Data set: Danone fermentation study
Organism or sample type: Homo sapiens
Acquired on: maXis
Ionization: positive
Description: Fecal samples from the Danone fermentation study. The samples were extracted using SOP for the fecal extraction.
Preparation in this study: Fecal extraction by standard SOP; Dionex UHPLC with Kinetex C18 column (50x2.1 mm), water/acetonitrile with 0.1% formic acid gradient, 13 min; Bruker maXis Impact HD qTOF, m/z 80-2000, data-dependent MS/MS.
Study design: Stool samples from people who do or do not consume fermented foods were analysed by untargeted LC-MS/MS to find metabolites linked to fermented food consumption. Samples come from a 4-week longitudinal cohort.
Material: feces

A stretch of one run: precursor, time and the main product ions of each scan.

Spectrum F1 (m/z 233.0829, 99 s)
# MZ  Abundance
105.033  1000
215.021  933
149.941  487
187.032  473
197.012  446
194.950  433
204.019  433
154.992  419
218.066  378
228.973  351

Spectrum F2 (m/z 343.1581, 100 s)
# MZ  Abundance
163.076  1000
105.034  253
164.079  127
163.037  47
261.114  34
135.045  31
197.015  31
322.085  31
286.115  30
109.025  29

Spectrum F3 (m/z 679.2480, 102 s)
# MZ  Abundance
365.136  1000
337.103  363
366.140  243
338.108  131
484.213  42
366.089  41
367.131  39
337.062  34
291.089  26
222.132  25

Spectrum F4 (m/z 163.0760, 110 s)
# MZ  Abundance
163.077  1000
105.035  526
139.967  86
147.058  78
77.038  75
145.015  50

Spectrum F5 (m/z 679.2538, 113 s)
# MZ  Abundance
365.136  1000
337.103  597
366.139  154
338.108  124
339.071  31
361.035  29
337.989  26
105.036  25
595.632  25
365.005  22

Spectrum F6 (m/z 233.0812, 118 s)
# MZ  Abundance
233.078  1000
215.018  129
211.064  107
105.030  85
204.045  63
210.933  58
102.969  56
186.126  52
220.055  52
106.038  48

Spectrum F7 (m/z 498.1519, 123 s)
# MZ  Abundance
185.081  1000
498.152  646
133.051  139
337.104  124
347.136  124
227.095  119
281.102  117
187.088  112
153.053  104
219.015  90

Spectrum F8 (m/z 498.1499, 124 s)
# MZ  Abundance
185.080  1000
498.153  632
227.093  293
153.055  235
133.047  171
281.104  154
317.126  140
209.081  109
194.056  101
251.094  101

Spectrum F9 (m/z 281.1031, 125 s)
# MZ  Abundance
268.070  1000
259.064  607
277.079  561
232.059  427
185.081  313
153.056  271
215.035  188
223.050  188
105.033  171
133.958  165

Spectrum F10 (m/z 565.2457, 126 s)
# MZ  Abundance
251.125  1000
337.097  214
252.133  200
365.140  113
517.135  104
334.105  75
351.069  75
563.148  75
338.109  74
275.058  62

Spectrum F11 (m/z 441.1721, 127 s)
# MZ  Abundance
441.174  1000
233.081  115
438.681  54
149.070  47
412.015  46
101.075  44
391.106  41
269.012  40
378.447  40
168.995  39

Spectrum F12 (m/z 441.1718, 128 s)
# MZ  Abundance
441.176  1000
233.081  130
239.061  73
198.018  67
269.214  65
123.046  57
399.074  57
308.017  55
423.057  55
398.104  53

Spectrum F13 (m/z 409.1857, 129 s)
# MZ  Abundance
409.182  1000
391.191  186
169.093  81
117.997  59
105.036  57
382.168  55
271.054  53
407.064  53
185.067  52
222.018  50

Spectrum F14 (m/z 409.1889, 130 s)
# MZ  Abundance
409.190  1000
391.194  166
149.053  58
217.971  52
379.211  52
225.141  51
322.223  49
179.945  48
195.104  48
303.085  46

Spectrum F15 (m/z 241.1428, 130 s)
# MZ  Abundance
241.142  1000
218.982  97
117.096  92
217.958  78
170.926  72
106.037  67
163.029  67
119.049  64
135.120  59
133.083  56

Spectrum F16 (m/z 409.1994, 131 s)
# MZ  Abundance
409.201  1000
391.194  276
355.062  124
274.919  101
321.126  95
225.115  92
349.209  92
213.113  86
121.005  83
162.078  83

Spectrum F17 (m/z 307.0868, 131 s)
# MZ  Abundance
307.089  1000
123.081  208
184.005  142
204.052  123
105.071  96
139.119  93
193.041  87
247.073  87
123.958  84
213.117  84

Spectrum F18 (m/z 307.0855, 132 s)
# MZ  Abundance
307.090  1000
241.112  188
124.084  176
123.078  118
120.046  109
136.043  99
213.110  94
305.159  94
148.055  77
187.022  75

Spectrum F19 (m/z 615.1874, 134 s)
# MZ  Abundance
337.104  1000
338.109  240
301.072  126
338.074  67
339.105  35

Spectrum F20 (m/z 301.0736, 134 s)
# MZ  Abundance
301.070  1000
134.103  131
254.052  121
233.101  118
161.032  114
190.052  114
142.951  107
145.087  104
291.099  104
244.062  100

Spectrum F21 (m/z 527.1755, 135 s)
# MZ  Abundance
527.172  1000
337.095  118
329.082  92
486.473  77
317.180  75
338.114  75
513.212  75
355.895  71
511.365  68
323.089  62

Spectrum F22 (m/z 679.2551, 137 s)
# MZ  Abundance
365.135  1000
337.105  604
366.138  304
338.107  129
337.048  50
339.111  47
519.203  35
517.084  31
381.114  30
365.070  26

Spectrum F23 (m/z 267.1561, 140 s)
# MZ  Abundance
267.157  1000
249.112  292
179.002  99
159.076  89
101.062  81
230.821  72
226.055  66
118.079  64
227.147  64
141.093  58

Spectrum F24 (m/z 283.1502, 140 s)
# MZ  Abundance
283.154  1000
265.140  275
281.142  248
105.035  159
237.072  132
245.060  119
125.095  113
267.156  106
139.054  89
264.063  89

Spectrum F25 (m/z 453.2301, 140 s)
# MZ  Abundance
453.231  1000
435.227  218
149.059  169
197.012  85
216.979  74
168.071  72
257.983  72
201.060  70
451.042  70
175.062  66

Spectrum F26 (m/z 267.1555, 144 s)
# MZ  Abundance
267.155  1000
209.118  147
189.077  94
221.129  85
255.100  85
257.001  85
179.000  83
247.074  81
215.023  74
184.101  69

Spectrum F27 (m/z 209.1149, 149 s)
# MZ  Abundance
209.115  1000
149.058  483
151.111  123
177.066  115
173.082  108
93.067  89
95.053  87
163.062  87
175.022  81
181.926  81

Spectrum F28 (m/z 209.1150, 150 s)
# MZ  Abundance
209.114  1000
149.064  289
149.044  107
160.983  91
120.082  86
127.111  86
127.070  78
164.105  78
197.044  78
191.133  76

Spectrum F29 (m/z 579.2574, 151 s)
# MZ  Abundance
265.140  1000
337.104  931
267.157  563
365.133  339
207.097  272
266.147  212
338.108  183
366.140  178
406.121  136
577.188  127

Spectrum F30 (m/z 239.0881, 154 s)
# MZ  Abundance
239.087  1000
163.081  158
95.090  105
208.994  90
214.967  90
219.102  90
162.006  87
221.136  74
215.030  71
153.994  65

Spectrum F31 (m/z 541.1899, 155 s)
# MZ  Abundance
541.194  1000
337.105  203
507.503  175
539.264  121
539.229  114
288.076  109
245.072  105
267.158  105
329.084  87
393.119  84

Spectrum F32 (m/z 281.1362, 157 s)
# MZ  Abundance
281.136  1000
139.037  100
239.067  87
251.123  85
106.043  73
182.225  73
242.067  73
249.048  68
264.127  68
279.141  66

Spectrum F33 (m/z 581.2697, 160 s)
# MZ  Abundance
337.102  1000
267.155  692
338.108  273
265.137  263
579.163  128
265.108  121
365.145  99
268.155  91
401.157  91
181.052  83

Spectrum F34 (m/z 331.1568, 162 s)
# MZ  Abundance
149.060  1000
287.128  137
151.074  134
137.059  104
313.139  73
189.092  72
150.064  65
165.070  61
331.160  56
285.113  49

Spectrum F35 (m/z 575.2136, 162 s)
# MZ  Abundance
575.214  1000
365.136  462
261.108  314
337.105  272
338.106  135
366.130  106
365.100  104
233.077  97
163.074  93
250.085  89

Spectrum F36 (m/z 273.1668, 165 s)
# MZ  Abundance
273.171  1000
263.058  109
165.089  88
188.058  83
137.056  76
215.965  73
254.890  73
181.064  68
121.104  66
136.922  66

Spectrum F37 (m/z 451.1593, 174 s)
# MZ  Abundance
451.158  1000
268.083  133
351.166  116
185.077  113
223.095  107
177.056  102
354.132  99
165.054  93
437.031  93
200.071  90

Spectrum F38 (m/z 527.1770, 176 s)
# MZ  Abundance
181.050  1000
185.081  229
343.105  151
199.058  125
182.056  114
325.090  62
153.055  55
283.081  48
171.068  42
494.058  42

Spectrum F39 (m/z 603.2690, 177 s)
# MZ  Abundance
415.164  1000
263.079  472
245.069  374
416.165  289
227.060  219
433.179  88
417.166  67
246.068  54
264.084  50
281.089  35

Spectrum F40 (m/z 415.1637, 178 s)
# MZ  Abundance
415.163  1000
263.082  590
245.068  431
209.053  172
281.109  100
227.061  99
263.035  93
228.064  82
405.218  75
246.071  71

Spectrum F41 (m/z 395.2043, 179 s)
# MZ  Abundance
395.200  1000
393.220  150
311.079  139
233.074  117
293.136  104
392.723  101
338.007  98
207.077  96
375.217  96
149.059  93

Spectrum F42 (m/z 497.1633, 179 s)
# MZ  Abundance
497.163  1000
193.157  114
179.006  112
169.043  101
308.880  95
338.110  89
163.044  87
494.249  87
213.074  81
379.123  81

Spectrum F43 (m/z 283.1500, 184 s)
# MZ  Abundance
283.151  1000
133.065  238
187.111  110
137.056  104
281.154  101
210.123  93
147.080  84
83.079  81
127.042  81
235.172  78

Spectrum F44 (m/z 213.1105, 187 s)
# MZ  Abundance
150.063  1000
149.061  576
106.037  453
105.034  359
213.109  282
151.066  102
178.995  33
163.028  30
123.043  26
152.075  26

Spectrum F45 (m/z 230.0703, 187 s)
# MZ  Abundance
230.070  1000
105.033  591
215.023  301
197.012  197
149.059  141
179.002  128
150.062  119
163.029  82
160.992  71
225.066  62

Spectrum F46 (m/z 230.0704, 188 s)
# MZ  Abundance
230.070  1000
105.034  467
215.022  255
197.013  234
179.001  138
149.059  127
225.063  57
207.055  55
150.063  55
163.028  51

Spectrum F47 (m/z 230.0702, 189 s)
# MZ  Abundance
230.069  1000
105.034  516
215.022  373
197.012  187
150.064  177
149.060  145
179.001  105
225.063  73
181.040  63
106.037  60

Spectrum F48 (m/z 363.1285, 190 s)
# MZ  Abundance
363.125  1000
164.078  289
215.022  168
105.031  159
223.073  159
339.234  145
258.086  139
147.115  130
102.094  118
163.076  106

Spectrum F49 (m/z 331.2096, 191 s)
# MZ  Abundance
149.061  1000
331.208  914
329.148  60
329.191  49
144.084  47
150.065  38
282.085  36
255.103  32
105.032  32
258.111  32

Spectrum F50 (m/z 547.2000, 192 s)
# MZ  Abundance
337.104  1000
338.110  200
233.079  112
339.112  39
234.082  26

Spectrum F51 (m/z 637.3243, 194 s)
# MZ  Abundance
344.171  1000
343.162  817
637.322  612
345.175  449
498.665  114
269.125  111
554.132  111
191.071  105
221.047  105
287.166  102

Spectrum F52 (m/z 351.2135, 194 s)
# MZ  Abundance
351.215  1000
135.077  228
229.075  170
259.077  138
332.193  128
271.047  118
85.027  111
309.050  111
168.065  107
217.074  107

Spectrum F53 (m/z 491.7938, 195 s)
# MZ  Abundance
483.284  1000
334.089  762
89.059  716
254.144  679
188.104  560
177.111  541
365.025  459
175.089  450
117.092  395
385.121  386

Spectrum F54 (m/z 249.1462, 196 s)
# MZ  Abundance
249.146  1000
105.037  101
239.162  87
120.083  84
219.099  84
205.017  76
247.081  74
247.129  68
163.164  65
165.053  65

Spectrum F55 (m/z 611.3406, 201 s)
# MZ  Abundance
611.349  1000
468.248  640
593.335  508
594.338  381
121.027  365
344.172  288
343.159  197
211.125  176
283.082  168
225.139  163

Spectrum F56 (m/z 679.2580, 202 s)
# MZ  Abundance
365.137  1000
337.104  453
366.140  241
338.105  112
181.051  58
265.149  32
176.118  28
581.209  28
503.340  27
203.089  26

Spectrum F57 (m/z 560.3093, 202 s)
# MZ  Abundance
560.315  1000
557.302  287
337.105  260
177.112  180
557.837  167
558.336  155
89.061  148
144.081  108
550.323  96
549.809  93

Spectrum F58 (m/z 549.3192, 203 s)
# MZ  Abundance
337.106  1000
338.108  246
89.059  100
233.081  65
337.065  47
234.079  35
549.325  34
133.082  30
166.095  27
177.113  26

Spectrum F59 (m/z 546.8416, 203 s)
# MZ  Abundance
337.105  1000
338.111  194
233.074  126
89.059  62
177.112  41
188.106  35
166.090  35
234.079  31
144.076  31
133.076  30

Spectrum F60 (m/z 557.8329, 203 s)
# MZ  Abundance
549.314  1000
232.131  730
549.826  717
221.144  654
276.164  628
555.240  615
133.088  590
89.059  564
345.173  487
219.118  474

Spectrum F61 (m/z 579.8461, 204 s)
# MZ  Abundance
579.843  1000
267.152  603
571.340  406
177.108  344
209.079  339
337.100  295
265.142  290
89.060  286
569.352  277
339.120  250

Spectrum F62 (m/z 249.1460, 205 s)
# MZ  Abundance
249.147  1000
132.057  98
165.049  83
92.052  66
119.067  63
209.060  61
247.088  59
187.054  56
193.053  56
211.148  54

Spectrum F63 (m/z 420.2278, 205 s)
# MZ  Abundance
420.224  1000
295.145  741
296.146  174
126.089  109
221.042  87
208.015  85
265.100  81
167.072  79
254.142  75
259.134  75

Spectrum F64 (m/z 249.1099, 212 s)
# MZ  Abundance
249.108  1000
215.027  138
174.991  82
129.094  77
237.064  77
125.068  65
219.030  65
139.115  63
226.913  63
238.922  61

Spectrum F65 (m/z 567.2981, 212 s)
# MZ  Abundance
567.299  1000
387.257  157
338.108  130
337.107  127
359.151  104
469.349  97
175.109  89
365.141  81
133.102  71
265.140  71

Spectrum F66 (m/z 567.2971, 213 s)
# MZ  Abundance
567.301  1000
387.250  312
337.102  180
338.113  163
470.337  123
265.056  113
409.661  106
395.082  102
189.159  99
266.167  99

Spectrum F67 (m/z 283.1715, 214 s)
# MZ  Abundance
107.049  1000
283.170  489
197.006  128
105.033  118
261.046  112
229.160  109
108.054  89
151.110  86
189.128  86
281.219  86

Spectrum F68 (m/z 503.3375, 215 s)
# MZ  Abundance
503.337  1000
233.083  121
272.119  121
291.150  113
470.227  104
149.062  89
165.086  89
121.098  83
494.560  76
205.120  74

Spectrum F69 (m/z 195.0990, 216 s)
# MZ  Abundance
195.101  1000
135.045  120
105.034  93
183.055  93
112.976  74
153.947  74
111.080  66
120.079  66
150.934  66
151.075  61

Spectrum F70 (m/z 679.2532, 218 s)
# MZ  Abundance
365.135  1000
337.106  544
366.134  154
338.111  98
365.084  43
365.049  30
335.184  30
367.207  29
617.809  20

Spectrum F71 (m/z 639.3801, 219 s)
# MZ  Abundance
639.373  1000
468.246  769
593.331  650
344.170  323
323.177  243
469.252  237
343.171  220
594.340  220
286.163  175
451.041  136

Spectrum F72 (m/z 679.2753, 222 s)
# MZ  Abundance
365.136  1000
337.104  583
366.140  289
338.107  118
365.085  51
367.142  39
335.182  33
337.057  28
419.081  28
363.213  26

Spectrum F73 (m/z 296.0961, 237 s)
# MZ  Abundance
296.099  1000
105.034  345
197.010  191
149.060  170
231.100  158
133.098  136
257.127  133
266.114  127
215.020  124
279.169  121

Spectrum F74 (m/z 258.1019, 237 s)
# MZ  Abundance
258.102  1000
215.022  618
197.012  349
179.003  312
163.075  277
105.034  223
197.085  223
164.078  214
160.993  149
206.089  101

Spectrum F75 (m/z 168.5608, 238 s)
# MZ  Abundance
105.034  1000
166.056  504
157.052  249
112.989  148
84.961  99
165.072  91
96.034  72
156.922  66
135.054  60
106.039  56

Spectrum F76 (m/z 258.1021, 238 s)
# MZ  Abundance
258.103  1000
215.023  273
197.084  200
105.034  162
197.011  158
206.090  147
163.073  121
179.002  113
164.079  89
117.091  74

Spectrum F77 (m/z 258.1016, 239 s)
# MZ  Abundance
258.102  1000
215.022  340
197.013  255
179.001  216
105.033  214
197.086  200
164.079  184
206.089  178
163.075  152
209.069  79

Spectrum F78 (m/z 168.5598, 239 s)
# MZ  Abundance
166.057  1000
105.034  618
157.051  223
84.956  182
133.018  160
167.058  125
146.995  88
149.015  88
112.988  85
131.003  81

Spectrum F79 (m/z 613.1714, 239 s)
# MZ  Abundance
393.063  1000
375.058  902
180.104  503
151.039  355
305.184  352
169.047  239
271.026  220
136.932  186
395.081  173
262.127  164

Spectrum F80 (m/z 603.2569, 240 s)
# MZ  Abundance
365.136  1000
261.111  310
366.139  174
387.206  70
351.184  63
262.110  43
367.138  41
369.193  32
177.111  29
243.095  27

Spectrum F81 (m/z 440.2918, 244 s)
# MZ  Abundance
315.206  1000
440.286  838
316.211  158
185.106  146
233.075  134
161.098  86
338.121  84
163.071  78
160.995  74
413.029  74

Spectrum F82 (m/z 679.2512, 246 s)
# MZ  Abundance
365.135  1000
337.105  517
366.137  215
338.109  138
367.140  73
164.146  35
143.129  30
325.930  30
347.011  29
393.325  29

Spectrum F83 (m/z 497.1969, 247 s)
# MZ  Abundance
261.107  1000
497.199  983
259.094  936
262.116  193
133.104  176
181.084  126
80.950  106
263.111  106
495.313  103
191.024  95

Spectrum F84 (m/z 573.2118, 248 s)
# MZ  Abundance
337.105  1000
261.110  380
259.094  297
338.112  121
365.136  105
262.111  74
260.095  67
337.006  28
163.073  24
339.115  22

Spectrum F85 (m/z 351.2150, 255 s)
# MZ  Abundance
351.212  1000
197.014  78
250.083  74
198.144  71
129.908  65
174.002  63
166.870  61
95.044  59
173.136  59
222.054  57

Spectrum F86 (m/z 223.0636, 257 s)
# MZ  Abundance
223.062  1000
209.011  628
153.006  183
155.020  177
160.957  165
162.973  165
152.042  159
152.940  146
97.993  140
181.061  134

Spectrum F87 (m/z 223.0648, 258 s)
# MZ  Abundance
223.064  1000
209.012  249
149.057  209
207.029  189
105.032  185
196.971  141
155.060  137
179.008  137
180.102  137
124.027  125

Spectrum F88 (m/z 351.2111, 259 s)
# MZ  Abundance
351.216  1000
349.201  509
329.114  168
165.083  131
316.116  124
139.112  120
95.046  117
255.087  117
291.196  103
312.042  96

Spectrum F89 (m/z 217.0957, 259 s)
# MZ  Abundance
195.054  1000
215.026  963
105.034  907
209.067  561
204.051  458
197.010  430
179.008  420
159.975  355
177.085  327
155.979  299

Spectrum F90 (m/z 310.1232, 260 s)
# MZ  Abundance
166.957  1000
116.016  435
118.033  425
100.021  378
310.125  272
223.016  197
279.090  187
168.953  167
293.212  149
105.031  142

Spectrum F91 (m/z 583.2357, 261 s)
# MZ  Abundance
583.239  1000
403.174  270
201.132  154
524.203  140
523.221  134
485.361  119
227.133  110
357.062  110
159.120  107
502.025  107

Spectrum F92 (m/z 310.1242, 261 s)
# MZ  Abundance
166.957  1000
310.128  853
116.017  544
118.031  512
223.020  462
100.021  380
293.206  305
254.058  223
84.046  180
184.963  174

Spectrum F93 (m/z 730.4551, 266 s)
# MZ  Abundance
730.454  1000
605.362  263
480.291  249
306.694  115
413.448  112
415.156  104
585.627  104
193.094  101
255.122  101
728.148  99

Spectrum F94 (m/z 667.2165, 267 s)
# MZ  Abundance
353.100  1000
337.105  479
354.105  170
338.108  118
355.108  38
353.053  29

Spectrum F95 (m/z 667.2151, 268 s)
# MZ  Abundance
353.101  1000
337.104  501
354.104  239
338.107  130
339.113  31
355.105  25

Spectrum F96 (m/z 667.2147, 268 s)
# MZ  Abundance
353.099  1000
337.105  574
354.104  184
338.108  119
355.106  46
353.227  25

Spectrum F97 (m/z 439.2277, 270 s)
# MZ  Abundance
439.230  1000
437.303  198
437.267  138
374.398  116
232.128  101
344.272  101
137.061  94
321.227  91
320.138  85
356.168  85

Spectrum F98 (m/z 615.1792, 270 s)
# MZ  Abundance
615.183  1000
556.162  379
498.147  194
165.090  164
497.145  164
471.044  134
234.084  113
557.173  113
153.089  107
387.868  107

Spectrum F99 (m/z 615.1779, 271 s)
# MZ  Abundance
615.179  1000
497.154  397
556.162  283
337.110  217
366.134  150
79.022  123
263.043  110
303.137  110
613.309  110
498.164  107

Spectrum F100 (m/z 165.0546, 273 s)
# MZ  Abundance
165.056  1000
121.028  236
138.131  109
84.958  106
91.010  94
143.997  88
120.982  63
105.033  54
105.937  48
124.063  48

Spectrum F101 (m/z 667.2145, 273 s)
# MZ  Abundance
337.105  1000
353.099  676
338.104  281
354.103  267
335.217  94
353.039  61
528.258  52
549.226  49
609.253  40
169.101  38

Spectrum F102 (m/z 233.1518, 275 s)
# MZ  Abundance
233.149  1000
105.035  540
179.002  328
200.104  259
163.077  253
125.056  241
175.106  218
149.935  207
209.063  201
201.093  195

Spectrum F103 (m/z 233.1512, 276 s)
# MZ  Abundance
233.150  1000
209.065  480
105.034  358
211.061  133
147.122  125
201.097  122
211.039  122
215.024  122
218.071  111
173.989  103

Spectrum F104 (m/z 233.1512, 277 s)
# MZ  Abundance
233.151  1000
197.009  431
194.976  246
192.091  169
174.989  149
209.061  149
191.051  144
197.161  144
206.976  144
105.032  139

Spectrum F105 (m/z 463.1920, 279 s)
# MZ  Abundance
463.192  1000
347.110  103
363.038  62
461.257  57
370.442  56
179.107  53
129.067  49
247.090  48
275.099  45
460.267  45

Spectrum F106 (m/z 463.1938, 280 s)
# MZ  Abundance
463.196  1000
233.075  99
369.292  93
269.129  84
347.111  84
396.278  76
397.149  72
101.059  70
376.361  70
197.013  68

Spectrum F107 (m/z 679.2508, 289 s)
# MZ  Abundance
365.135  1000
337.102  760
366.140  310
338.103  100
367.140  87
677.439  30
365.065  27
634.345  26
123.082  24
368.153  24

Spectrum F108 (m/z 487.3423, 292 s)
# MZ  Abundance
487.345  1000
189.166  153
485.331  129
265.147  118
485.286  116
433.713  97
261.115  95
316.065  92
99.080  89
201.127  87

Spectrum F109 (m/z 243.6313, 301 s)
# MZ  Abundance
232.126  1000
169.082  464
105.047  381
230.101  371
187.068  340
160.988  278
119.084  268
204.044  268
204.091  268
215.176  268

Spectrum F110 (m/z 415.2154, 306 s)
# MZ  Abundance
119.087  1000
135.080  159
149.061  157
413.269  123
399.333  111
413.293  102
133.063  89
316.050  72
281.136  57
357.093  57

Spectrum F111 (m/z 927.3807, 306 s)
# MZ  Abundance
927.382  1000
923.014  679
867.365  283
924.022  175
868.349  142
305.197  119
892.008  112
316.367  106
165.068  104
366.157  104

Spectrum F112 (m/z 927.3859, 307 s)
# MZ  Abundance
927.387  1000
923.017  657
867.360  391
924.019  195
807.328  156
868.373  114
387.196  99
790.994  99
687.312  87
925.030  83

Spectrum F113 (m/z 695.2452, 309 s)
# MZ  Abundance
381.132  1000
382.131  163
337.107  150
341.193  76
337.069  48
151.979  46
354.200  37
453.115  35
467.262  35
431.192  34

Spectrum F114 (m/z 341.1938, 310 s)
# MZ  Abundance
341.190  1000
163.075  775
105.033  412
339.114  305
319.174  79
270.046  71
98.993  69
163.048  66
204.020  62
269.116  62

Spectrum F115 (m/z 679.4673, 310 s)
# MZ  Abundance
365.137  1000
337.106  492
366.141  197
338.106  123
367.134  67
677.451  43
341.200  39
363.124  32
367.205  27
335.221  26

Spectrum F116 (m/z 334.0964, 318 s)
# MZ  Abundance
149.060  1000
334.097  364
150.063  144
105.033  115
215.022  47
197.014  35
179.002  31

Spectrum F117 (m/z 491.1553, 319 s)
# MZ  Abundance
334.097  1000
149.060  175
335.099  83
475.107  74
105.034  64
197.013  52
215.023  36
179.002  33
371.077  23
389.092  23

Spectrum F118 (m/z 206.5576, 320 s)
# MZ  Abundance
105.033  1000
197.012  284
195.050  181
179.002  140
165.112  111
160.993  83
198.015  73
195.016  71
105.008  70
95.049  67
